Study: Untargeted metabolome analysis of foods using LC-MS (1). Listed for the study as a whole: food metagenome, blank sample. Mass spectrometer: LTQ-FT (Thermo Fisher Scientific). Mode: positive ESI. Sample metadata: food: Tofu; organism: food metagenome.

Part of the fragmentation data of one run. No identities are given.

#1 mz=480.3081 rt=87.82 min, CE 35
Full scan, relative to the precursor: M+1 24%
strong [20-100%] | 462.201
weak [0-20%] | 419.213

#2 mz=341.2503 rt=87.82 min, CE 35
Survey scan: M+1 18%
strong [20-100%] | 323.367
weak [0-20%] | 247.303	305.353	299.267	187.229

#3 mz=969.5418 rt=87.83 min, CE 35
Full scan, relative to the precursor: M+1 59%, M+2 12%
strong [20-100%] | 951.829	910.059	803.361	463.844	950.994	513.012	781.142	870.322	423.429
weak [0-20%] | 684.818

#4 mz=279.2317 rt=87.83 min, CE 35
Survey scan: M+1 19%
strong [20-100%] | 261.158	243.302	204.977
weak [0-20%] | 223.147	209.116	136.990	221.090	234.881	165.064	94.906	179.159	167.083	195.150	151.049	187.123	237.191	154.976	122.962	149.091	203.004	263.051	177.055	196.951	219.153	173.096	146.951	193.029	108.934

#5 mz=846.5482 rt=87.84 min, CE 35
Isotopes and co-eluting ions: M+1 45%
strong [20-100%] | 828.406	829.508	729.625	810.488	728.499	811.434	688.493	689.479
weak [0-20%] | 793.149	727.830	792.293	747.057	747.762

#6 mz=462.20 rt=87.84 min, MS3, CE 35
strong [20-100%] | 419.332	308.204	154.929	444.313
weak [0-20%] | 198.112	195.031	264.825

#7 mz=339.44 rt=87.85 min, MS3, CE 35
strong [20-100%] | 265.465	175.069	135.045	120.971	162.942	153.048	208.991	193.457
weak [0-20%] | 187.078	303.502	108.138

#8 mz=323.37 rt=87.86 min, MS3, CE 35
strong [20-100%] | 305.404	183.030	196.988	169.062	155.004
weak [0-20%] | 247.261	287.449	136.050	175.125	152.816	205.296	108.899	130.836	196.194	121.133	151.200	165.151	245.063	295.251	185.058	107.012	207.211	135.271	241.392	195.091	104.584	171.049	239.259

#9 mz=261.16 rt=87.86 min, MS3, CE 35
strong [20-100%] | 243.241	134.932
weak [0-20%] | 149.441	161.386	126.927	233.343	219.026	191.040	162.885	167.094	176.958

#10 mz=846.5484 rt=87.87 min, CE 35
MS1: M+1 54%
strong [20-100%] | 828.657	728.420	810.680	827.992
weak [0-20%] | 792.629	688.078	473.381	688.692	820.645	748.865	746.641	699.276	571.678	750.494	630.258	729.023

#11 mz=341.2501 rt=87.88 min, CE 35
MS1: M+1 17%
strong [20-100%] | 323.361
weak [0-20%] | 121.073	305.334	247.205

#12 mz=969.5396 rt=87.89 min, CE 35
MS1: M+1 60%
strong [20-100%] | 937.227	823.248	916.565	824.415	923.869	952.129	915.610
weak [0-20%] | 762.073	409.801

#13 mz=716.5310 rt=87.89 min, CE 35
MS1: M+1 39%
strong [20-100%] | 629.657	625.295	663.972	700.190	545.366	331.274	490.951	370.075	324.965	505.558	577.375	409.143
weak [0-20%] | 685.453

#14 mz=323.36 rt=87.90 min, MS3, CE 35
strong [20-100%] | 305.254	183.141	168.981	247.141
weak [0-20%] | 155.100	217.038	196.975	287.456	153.180	195.026	163.144	144.995	295.194	119.037	279.174	179.082	165.637	187.040	191.224	201.059	157.010

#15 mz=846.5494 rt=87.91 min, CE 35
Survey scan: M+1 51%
strong [20-100%] | 828.426	810.515	728.269	688.443
weak [0-20%] | 792.638	746.423	829.051	600.403	760.424	648.359

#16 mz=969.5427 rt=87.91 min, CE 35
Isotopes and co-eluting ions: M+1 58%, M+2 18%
strong [20-100%] | 906.431	952.436	798.421	965.641	337.055	924.574	468.147

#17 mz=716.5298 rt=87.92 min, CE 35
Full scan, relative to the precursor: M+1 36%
strong [20-100%] | 700.647	699.377	423.401	489.413	625.737	529.685	659.417	421.294	288.959	681.982	674.291	601.630	618.673	653.232	527.549
weak [0-20%] | 379.137	619.592	410.414	663.594	589.229	509.613	584.210

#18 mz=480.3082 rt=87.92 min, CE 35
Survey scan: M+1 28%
strong [20-100%] | 463.208
weak [0-20%] | 339.685

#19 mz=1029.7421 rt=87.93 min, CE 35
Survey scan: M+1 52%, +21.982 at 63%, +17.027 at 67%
strong [20-100%] | 747.583	699.781	993.434	731.748
weak [0-20%] | 699.129

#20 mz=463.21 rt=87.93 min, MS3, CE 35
strong [20-100%] | 420.286	417.445
weak [0-20%] | 364.301	266.265	154.877	400.451	270.890	445.733	276.349	419.212	293.402

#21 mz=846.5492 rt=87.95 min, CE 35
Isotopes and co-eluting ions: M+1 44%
strong [20-100%] | 828.540	810.361	728.500	688.432	792.620
weak [0-20%] | 461.095

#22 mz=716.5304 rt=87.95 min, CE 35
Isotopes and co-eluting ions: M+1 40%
strong [20-100%] | 699.390	663.480	423.362	351.282	662.481	617.486	370.985	655.546	698.396	420.426	545.507	285.294	657.305	631.288	590.816
weak [0-20%] | 544.694	374.989	693.527	563.494	419.189	595.557	391.476	543.501	678.231	570.235	365.316	561.445	580.949

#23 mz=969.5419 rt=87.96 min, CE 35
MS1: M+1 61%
strong [20-100%] | 885.376	823.546	952.612	813.545	646.060	612.107	450.169

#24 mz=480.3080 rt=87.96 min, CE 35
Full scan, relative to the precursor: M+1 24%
strong [20-100%] | 463.221	340.421
weak [0-20%] | 462.467	420.182	383.332	280.189

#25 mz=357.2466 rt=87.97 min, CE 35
strong [20-100%] | 341.233
weak [0-20%] | 251.169	323.381	149.060

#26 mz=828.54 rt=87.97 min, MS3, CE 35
strong [20-100%] | 810.535
weak [0-20%] | 450.171	351.250	313.488

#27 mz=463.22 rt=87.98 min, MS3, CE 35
strong [20-100%] | 420.133	148.010
weak [0-20%] | 419.290	349.152	265.337	154.938	294.631	266.383	155.876

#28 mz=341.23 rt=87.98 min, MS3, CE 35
strong [20-100%] | 323.380	251.386	247.542	197.278
weak [0-20%] | 271.227	187.079	232.952	147.305	243.144	176.759	231.599	244.958	135.283	173.154	211.423	324.006	175.000	121.065	116.947	267.311	189.290	273.632

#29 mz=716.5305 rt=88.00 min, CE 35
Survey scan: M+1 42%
strong [20-100%] | 698.669	699.329	578.717	562.854	548.601	630.639	667.417	390.015	595.190	308.974	523.539	647.447	383.451
weak [0-20%] | 572.141	611.423	559.114	324.275	663.683	351.672	580.682	423.724	355.362	389.013	519.797	681.185	643.202	631.502	401.146

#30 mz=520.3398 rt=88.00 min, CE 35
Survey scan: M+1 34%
strong [20-100%] | 502.402
weak [0-20%] | 184.012
